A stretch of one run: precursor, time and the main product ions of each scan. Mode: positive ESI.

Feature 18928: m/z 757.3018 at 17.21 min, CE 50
strong (>30%): 654.3564 417.2206 655.3680 441.1971 474.2525

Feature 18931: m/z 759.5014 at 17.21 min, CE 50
strong (>30%): 513.2425 673.1448 528.7533 573.9892 467.1901 497.7008 512.2504 560.4372 473.5361 602.7938 715.4796 625.8884

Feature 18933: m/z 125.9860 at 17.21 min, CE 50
strong (>30%): 108.0444 58.8009 84.9597 62.2326

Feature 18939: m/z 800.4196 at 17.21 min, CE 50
strong (>30%): 467.2734 442.7069 442.8012 459.6462 592.4882 742.9352 564.3878 491.5255 512.8406 494.1013 455.3764 458.5231

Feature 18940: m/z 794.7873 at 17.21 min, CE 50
strong (>30%): 110.0712 767.7715 173.9218 158.1191

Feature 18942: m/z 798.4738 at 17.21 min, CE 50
strong (>30%): 767.4423

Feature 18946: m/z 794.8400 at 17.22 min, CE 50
strong (>30%): 110.0711 84.0805 305.1024 241.0230 444.7773 457.7674 132.0210

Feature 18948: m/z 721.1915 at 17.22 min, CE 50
strong (>30%): 707.4328

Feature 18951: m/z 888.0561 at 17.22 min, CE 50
strong (>30%): 110.0717 120.0811 129.1023 493.0587
medium (5-30%): 598.3973 179.9000

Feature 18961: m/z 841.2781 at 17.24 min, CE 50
strong (>30%): 654.3575 767.4413 553.3094 655.3638 772.9250 749.4440
medium (5-30%): 538.2253 768.4494 467.1887 524.2490 820.4825 813.4186 637.3236 466.2797 772.4246 759.9164 400.1616 773.4289 791.4071 795.4121 428.2494 554.2972

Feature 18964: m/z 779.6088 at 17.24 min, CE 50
strong (>30%): 774.8820 499.3679

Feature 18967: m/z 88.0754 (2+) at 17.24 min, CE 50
strong (>30%): 88.0755 70.0650
medium (5-30%): 43.0178 44.4088 57.5558 122.3384 45.8086 56.1487 114.5322 67.3216 52.6108

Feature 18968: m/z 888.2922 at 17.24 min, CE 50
strong (>30%): 110.0711 129.1018
medium (5-30%): 205.3567 197.6008 270.7057

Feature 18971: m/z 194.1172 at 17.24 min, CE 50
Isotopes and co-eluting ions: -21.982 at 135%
strong (>30%): 135.0435 194.1179
medium (5-30%): 58.0650 94.9907

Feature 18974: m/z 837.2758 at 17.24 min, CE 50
strong (>30%): 110.0715 120.0811 129.1022
medium (5-30%): 122.0267

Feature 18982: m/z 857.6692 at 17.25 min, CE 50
strong (>30%): 725.9406 726.4276 463.4569 766.3536 781.2831

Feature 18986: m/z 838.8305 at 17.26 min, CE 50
strong (>30%): 110.0714 120.0807 129.1029 228.4307
medium (5-30%): 92.2467 229.7307 96.4908

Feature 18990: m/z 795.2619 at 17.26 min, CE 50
strong (>30%): 359.1354 195.3975 146.2482 216.6623 227.3958

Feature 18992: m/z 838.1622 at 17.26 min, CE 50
strong (>30%): 110.0711 120.0805 389.0361 753.7999

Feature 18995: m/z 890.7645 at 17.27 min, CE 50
strong (>30%): 767.4425 654.3575 553.3087 655.3619 768.4446 866.5109 467.1892 772.4284
medium (5-30%): 820.4874 813.4223 656.3639 749.4417 708.3720 773.4256 546.2625 445.2097 466.2822 637.3263 726.3696 497.2127 476.2585 828.4617 554.2963 621.3462 536.2802 867.5153 876.4922 851.4919

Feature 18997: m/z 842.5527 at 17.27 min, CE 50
strong (>30%): 842.7402 5436.1367 958.9726 967.5400 1343.1371

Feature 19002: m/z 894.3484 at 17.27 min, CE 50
strong (>30%): 767.4466 894.3482 874.0189

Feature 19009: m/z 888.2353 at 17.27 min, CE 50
strong (>30%): 110.0715 120.0803
medium (5-30%): 301.3329 415.8694 388.2698 230.9233

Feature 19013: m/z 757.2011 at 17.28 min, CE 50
strong (>30%): 467.1885 553.3068 653.1198 524.2469 510.2358 629.3081

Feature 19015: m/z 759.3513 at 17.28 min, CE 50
strong (>30%): 756.9050 447.7020

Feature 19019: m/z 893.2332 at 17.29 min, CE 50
strong (>30%): 654.3619 749.4478 767.4418 656.3599 552.2916 806.4294

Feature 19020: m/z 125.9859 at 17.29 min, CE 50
strong (>30%): 108.0441 52.9058 84.9600

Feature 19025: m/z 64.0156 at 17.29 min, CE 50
strong (>30%): 56.4879 53.3279 42.4128 51.7911 43.5136 40.4744 49.6529 52.1804 41.4087 42.5000 52.4132 47.7478 53.3247 48.5907 40.5717 54.8083 45.9427 45.9930 48.0652 40.9708 60.0200

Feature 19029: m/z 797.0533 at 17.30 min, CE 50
strong (>30%): 654.3605 767.4442 772.4259 553.3062 467.1878 655.3580 693.3892 749.4288 728.9068
medium (5-30%): 775.4329 726.3874 768.4317 793.3934 524.2446 795.4106 762.4325 445.2046 636.8487 595.0482 538.2231 400.1579 783.4330 446.2139 478.2772 405.2368

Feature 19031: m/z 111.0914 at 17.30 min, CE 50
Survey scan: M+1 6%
strong (>30%): 111.0916
medium (5-30%): 70.0652

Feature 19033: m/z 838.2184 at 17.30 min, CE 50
strong (>30%): 110.0713 633.1804 228.4366 136.2006

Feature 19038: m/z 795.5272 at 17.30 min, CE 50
strong (>30%): 110.0713 84.0806 586.2515 659.4375 322.0128 158.8956

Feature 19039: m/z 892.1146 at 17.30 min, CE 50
strong (>30%): 841.4442 637.3284 767.4407 654.3567 772.4215 682.8865

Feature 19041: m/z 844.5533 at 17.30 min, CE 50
strong (>30%): 767.4451 571.3414

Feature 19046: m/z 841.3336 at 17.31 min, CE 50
strong (>30%): 767.4393 654.3568 553.3112 655.3655 637.3317 749.4359 656.3657 768.4444 693.3780 467.1877
medium (5-30%): 772.4236 636.8447 820.4868 538.2237 772.9187 554.3017 400.1642 775.4370 621.3505 405.2272 813.4220 822.3932 607.3556 795.4119 720.4024 742.4172

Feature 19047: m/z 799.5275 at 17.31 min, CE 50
strong (>30%): 767.4490 799.5376 435.7501 479.2826 412.2168

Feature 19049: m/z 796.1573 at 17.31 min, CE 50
strong (>30%): 534.1083

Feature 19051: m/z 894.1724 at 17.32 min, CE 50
strong (>30%): 621.3408 813.4254 654.3582 882.2817 767.4429

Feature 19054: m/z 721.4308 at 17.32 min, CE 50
strong (>30%): 552.0266

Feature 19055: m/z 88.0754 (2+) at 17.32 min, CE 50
strong (>30%): 88.0756 70.0650
medium (5-30%): 43.0178 79.0048 51.5070 119.1986 161.4850 75.5269 41.1104 42.7813 47.4537 43.7321 121.5426

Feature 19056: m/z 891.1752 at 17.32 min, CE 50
strong (>30%): 654.3577 767.4377 768.4464 553.3055 637.3358 866.5093 750.4397
medium (5-30%): 467.1870 862.9438 524.2493 655.3645 772.9308 820.4805 795.4135 449.2577 867.5183 772.4274 749.4398 876.4909 546.2673 842.4705 829.4462 773.4224 627.3287 813.4310 836.4807 412.2157 793.4311

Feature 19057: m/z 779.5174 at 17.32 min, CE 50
strong (>30%): 501.3798 485.1053

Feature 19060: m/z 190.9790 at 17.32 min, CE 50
strong (>30%): 105.9632 56.9883
medium (5-30%): 168.5271 45.5248

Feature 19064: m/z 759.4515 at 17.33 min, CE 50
strong (>30%): 501.4165

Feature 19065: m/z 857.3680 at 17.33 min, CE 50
strong (>30%): 726.4352 410.3838 449.4894

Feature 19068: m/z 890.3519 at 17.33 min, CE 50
strong (>30%): 767.4378 654.3607 866.5107 553.3065 820.4894 554.2846 813.4152 655.3574 749.4388
medium (5-30%): 445.2151 538.2232 524.2458 637.3270 803.4514 775.4374 768.4485 831.4352 621.3469 723.4280 865.4498 467.1855 720.3766 773.4278 726.3743 405.2308 546.2588 772.4235 612.3709

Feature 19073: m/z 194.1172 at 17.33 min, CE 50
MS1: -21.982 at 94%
strong (>30%): 135.0442 194.1173 58.0652 107.0492
medium (5-30%): 50.0524

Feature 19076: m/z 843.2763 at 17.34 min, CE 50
strong (>30%): 773.4489 602.7297 401.8808

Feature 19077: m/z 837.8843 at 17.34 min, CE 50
strong (>30%): 110.0718 228.4264 111.8665 120.0813

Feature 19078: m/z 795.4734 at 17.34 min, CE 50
strong (>30%): 217.8324 110.0710 367.1802 111.1273 387.8205 131.0203

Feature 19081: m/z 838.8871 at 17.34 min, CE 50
strong (>30%): 110.0709 120.0813
medium (5-30%): 129.1031 349.8598 136.0769 570.9633

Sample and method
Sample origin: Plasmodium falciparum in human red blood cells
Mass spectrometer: Thermo Orbitrap Exploris 240
Sample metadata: material: red blood cells; time: 12 h; strain: PfD7-GFP; dose: 41 µM; health: infected; chromatography: HILIC; Atlantis Premier BEH Z-HILIC (100 x 2.1mm, 1.7um)
Dataset: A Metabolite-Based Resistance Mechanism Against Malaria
